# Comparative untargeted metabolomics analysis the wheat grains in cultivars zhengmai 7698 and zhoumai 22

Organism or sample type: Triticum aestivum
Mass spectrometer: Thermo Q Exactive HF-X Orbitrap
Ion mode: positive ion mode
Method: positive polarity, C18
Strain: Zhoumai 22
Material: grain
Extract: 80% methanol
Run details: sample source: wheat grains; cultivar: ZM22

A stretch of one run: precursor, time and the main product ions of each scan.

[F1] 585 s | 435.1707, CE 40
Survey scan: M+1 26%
* 90.977 (21.8)
* 158.964 (2.5)
* 299.196 (100.0)
* 300.199 (5.5)
* 367.183 (13.0)
* 435.173 (3.6)

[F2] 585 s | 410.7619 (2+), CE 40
* 86.097 (43.7)
* 125.000 (13.7)
* 163.015 (17.4)
* 213.683 (12.4)
* 319.194 (100.0)
* 320.197 (16.2)
* 337.205 (71.5)
* 338.207 (10.9)
* 339.220 (12.1)
* 351.220 (9.5)
* 364.252 (9.0)
* 502.329 (74.2)
* 503.332 (15.4)
* 504.343 (13.6)

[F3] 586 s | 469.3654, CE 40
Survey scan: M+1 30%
* 62.983 (32.5)
* 79.961 (20.3)
* 128.953 (30.2)
* 135.004 (48.0)
* 189.017 (33.2)
* 300.959 (100.0)
* 329.173 (53.5)
* 437.216 (47.6)

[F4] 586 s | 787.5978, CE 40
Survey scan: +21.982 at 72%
* 60.081 (4.9)
* 71.074 (2.8)
* 86.097 (24.5)
* 87.100 (4.9)
* 98.985 (2.3)
* 104.107 (2.9)
* 125.000 (22.2)
* 127.004 (2.1)
* 184.073 (100.0)
* 185.077 (22.9)
* 186.078 (13.0)
* 787.596 (3.3)

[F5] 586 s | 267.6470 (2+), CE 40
* 56.966 (15.9)
* 57.071 (16.6)
* 104.107 (36.7)
* 112.991 (25.0)
* 129.524 (60.8)
* 131.002 (18.7)
* 138.530 (45.0)
* 148.532 (61.8)
* 157.538 (100.0)
* 164.545 (25.3)
* 184.074 (50.7)
* 258.642 (19.5)
* 267.647 (82.0)
* 276.652 (20.6)

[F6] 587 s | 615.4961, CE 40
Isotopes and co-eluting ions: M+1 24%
* 52.019 (1.9)
* 76.871 (2.0)
* 81.070 (3.3)
* 93.071 (2.6)
* 198.993 (2.0)
* 300.944 (6.4)
* 300.985 (4.3)
* 615.492 (100.0)

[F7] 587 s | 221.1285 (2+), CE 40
* 58.066 (21.4)
* 67.055 (2.9)
* 81.071 (4.4)
* 90.977 (73.9)
* 95.086 (6.1)
* 96.081 (2.8)
* 109.102 (3.0)
* 138.091 (3.9)
* 160.076 (1.7)
* 162.129 (1.7)
* 221.129 (100.0)

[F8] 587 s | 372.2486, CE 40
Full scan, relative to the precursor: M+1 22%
* 73.047 (3.4)
* 84.960 (10.4)
* 90.977 (100.0)
* 91.058 (3.1)
* 286.010 (2.1)
* 300.967 (4.0)
* 304.261 (54.9)
* 305.264 (4.2)
* 312.221 (13.3)
* 330.231 (2.3)
* 340.216 (20.2)
* 356.070 (2.6)
* 358.227 (2.7)

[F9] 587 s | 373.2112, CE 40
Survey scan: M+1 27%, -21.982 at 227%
* 73.047 (1.6)
* 84.960 (1.3)
* 90.977 (13.7)
* 91.058 (1.5)
* 91.980 (1.3)
* 215.109 (3.4)
* 300.952 (0.8)
* 305.265 (7.6)
* 313.224 (3.3)
* 331.233 (1.3)
* 341.220 (1.9)
* 357.069 (0.9)
* 359.029 (1.7)
* 373.211 (100.0)

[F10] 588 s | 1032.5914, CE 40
* 194.235 (28.3)
* 300.875 (30.5)
* 300.933 (100.0)
* 300.994 (88.0)
* 710.920 (34.0)
* 725.010 (31.6)
* 964.602 (46.5)

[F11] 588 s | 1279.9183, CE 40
* 98.985 (4.8)
* 104.107 (14.7)
* 125.000 (22.2)
* 184.073 (100.0)
* 185.077 (4.3)
* 300.938 (3.0)
* 300.993 (2.9)
* 496.339 (13.7)
* 497.340 (2.3)
* 522.351 (3.3)
* 758.566 (4.3)
* 783.574 (3.2)
* 784.584 (22.2)
* 1279.918 (11.1)

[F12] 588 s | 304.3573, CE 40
* 215.289 (100.0)
* 300.980 (17.4)

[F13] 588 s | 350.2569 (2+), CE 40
* 57.071 (13.2)
* 71.086 (8.9)
* 112.028 (18.5)
* 131.002 (18.0)
* 149.012 (12.1)
* 223.049 (9.8)
* 231.143 (13.9)
* 295.195 (9.3)
* 313.205 (22.7)
* 322.259 (14.6)
* 340.270 (10.2)
* 350.257 (100.0)
* 368.264 (9.4)
* 387.242 (5.9)

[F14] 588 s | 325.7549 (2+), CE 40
* 56.966 (18.7)
* 57.071 (21.8)
* 62.061 (29.7)
* 71.086 (13.4)
* 95.086 (10.6)
* 131.002 (39.7)
* 149.012 (32.0)
* 206.641 (25.5)
* 282.279 (11.8)
* 313.205 (26.6)
* 325.755 (100.0)
* 331.215 (7.9)
* 338.237 (27.6)
* 412.273 (10.7)

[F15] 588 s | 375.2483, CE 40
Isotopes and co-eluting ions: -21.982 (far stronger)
* 62.982 (2.2)
* 90.977 (2.1)
* 97.026 (2.5)
* 104.993 (8.9)
* 137.019 (53.1)
* 215.018 (3.1)
* 215.044 (8.3)
* 300.949 (2.9)
* 301.211 (100.0)
* 302.215 (8.2)
* 333.250 (3.7)
* 375.250 (59.9)

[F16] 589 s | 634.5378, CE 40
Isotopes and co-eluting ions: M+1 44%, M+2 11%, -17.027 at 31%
* 179.831 (6.8)
* 186.061 (6.3)
* 267.033 (7.6)
* 300.962 (46.8)
* 304.260 (47.4)
* 322.262 (8.5)
* 353.266 (100.0)
* 452.787 (6.0)
* 499.708 (7.1)

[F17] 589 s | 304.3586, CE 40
* 216.015 (100.0)
* 216.051 (57.0)
* 300.942 (33.7)
* 300.979 (38.9)

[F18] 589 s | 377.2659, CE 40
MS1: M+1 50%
* 214.885 (0.5)
* 214.918 (2.2)
* 214.957 (0.8)
* 217.936 (0.9)
* 217.958 (1.5)
* 217.980 (0.7)
* 300.980 (0.7)
* 377.265 (100.0)

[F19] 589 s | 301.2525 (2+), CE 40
* 56.966 (4.2)
* 129.572 (1.7)
* 160.617 (24.9)
* 161.118 (3.6)
* 169.622 (62.4)
* 170.124 (8.5)
* 176.630 (7.3)
* 178.627 (20.9)
* 179.129 (2.9)
* 181.130 (2.1)
* 185.635 (2.1)
* 214.056 (2.4)
* 301.252 (100.0)
* 338.237 (2.3)

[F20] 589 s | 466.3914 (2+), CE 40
* 71.086 (5.1)
* 95.086 (3.7)
* 131.002 (20.2)
* 149.012 (14.1)
* 169.622 (4.7)
* 206.641 (6.0)
* 282.279 (3.8)
* 295.195 (4.4)
* 313.205 (13.5)
* 320.226 (5.0)
* 325.755 (100.0)
* 326.257 (33.5)
* 338.237 (15.6)
* 466.393 (8.8)

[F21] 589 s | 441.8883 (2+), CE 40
* 160.617 (21.6)
* 161.118 (3.3)
* 169.622 (46.6)
* 170.124 (7.0)
* 176.630 (5.1)
* 178.627 (14.0)
* 179.129 (2.2)
* 301.252 (100.0)
* 301.754 (34.0)
* 302.256 (3.3)
* 338.237 (2.3)
* 441.889 (7.6)

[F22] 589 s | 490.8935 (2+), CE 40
* 112.028 (16.3)
* 131.002 (13.7)
* 149.012 (9.2)
* 223.049 (9.4)
* 231.143 (8.4)
* 295.194 (8.3)
* 313.205 (20.3)
* 319.194 (12.5)
* 337.204 (6.9)
* 350.171 (13.9)
* 350.257 (100.0)
* 350.670 (6.4)
* 350.759 (31.6)
* 387.241 (6.3)

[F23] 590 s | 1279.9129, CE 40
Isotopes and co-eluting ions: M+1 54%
* 98.985 (4.6)
* 104.107 (14.0)
* 125.000 (21.8)
* 184.073 (100.0)
* 185.077 (3.6)
* 215.755 (3.5)
* 496.340 (11.1)
* 522.356 (6.3)
* 758.570 (7.7)
* 783.570 (2.3)
* 784.584 (16.3)
* 1279.915 (10.1)

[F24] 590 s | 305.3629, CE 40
* 215.968 (27.4)
* 215.995 (100.0)
* 216.032 (60.6)
* 216.057 (16.4)
* 300.975 (53.3)

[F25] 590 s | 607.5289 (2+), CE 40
* 104.107 (6.2)
* 131.002 (26.0)
* 149.012 (18.4)
* 169.622 (8.3)
* 206.641 (10.1)
* 295.193 (6.3)
* 313.205 (18.9)
* 320.225 (6.2)
* 325.755 (100.0)
* 326.257 (43.8)
* 338.237 (20.2)
* 466.391 (39.6)
* 466.893 (30.2)
* 467.394 (7.5)

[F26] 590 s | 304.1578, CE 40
* 215.651 (100.0)
* 215.677 (44.7)
* 300.978 (28.5)

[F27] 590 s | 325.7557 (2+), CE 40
* 56.966 (23.7)
* 57.071 (28.3)
* 62.061 (17.4)
* 71.086 (16.5)
* 95.086 (12.0)
* 112.991 (9.0)
* 131.002 (43.3)
* 149.012 (42.6)
* 206.640 (33.5)
* 282.279 (12.0)
* 313.205 (32.2)
* 325.755 (100.0)
* 338.236 (33.8)
* 412.273 (16.3)

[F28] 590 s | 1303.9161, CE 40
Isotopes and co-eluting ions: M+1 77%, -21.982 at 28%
* 98.985 (4.1)
* 104.107 (14.9)
* 125.000 (20.7)
* 184.073 (100.0)
* 522.355 (17.7)
* 782.569 (23.7)
* 783.572 (2.5)
* 1303.918 (9.1)

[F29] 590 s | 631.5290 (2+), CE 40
* 304.249 (5.6)
* 320.244 (17.9)
* 322.259 (61.8)
* 338.253 (6.0)
* 340.270 (56.9)
* 350.255 (100.0)
* 350.761 (5.5)
* 351.257 (6.0)
* 368.265 (65.1)
* 382.280 (10.9)
* 386.275 (5.0)
* 490.287 (14.6)
* 490.788 (9.6)
* 631.523 (40.6)

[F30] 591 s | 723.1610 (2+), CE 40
* 146.982 (9.6)
* 160.617 (21.7)
* 161.119 (5.2)
* 169.622 (49.7)
* 170.124 (12.0)
* 178.627 (21.9)
* 300.965 (13.6)
* 301.252 (100.0)
* 301.754 (40.6)
* 302.256 (7.1)
* 441.888 (62.9)
* 442.390 (46.9)
* 442.891 (9.4)
* 599.504 (10.1)
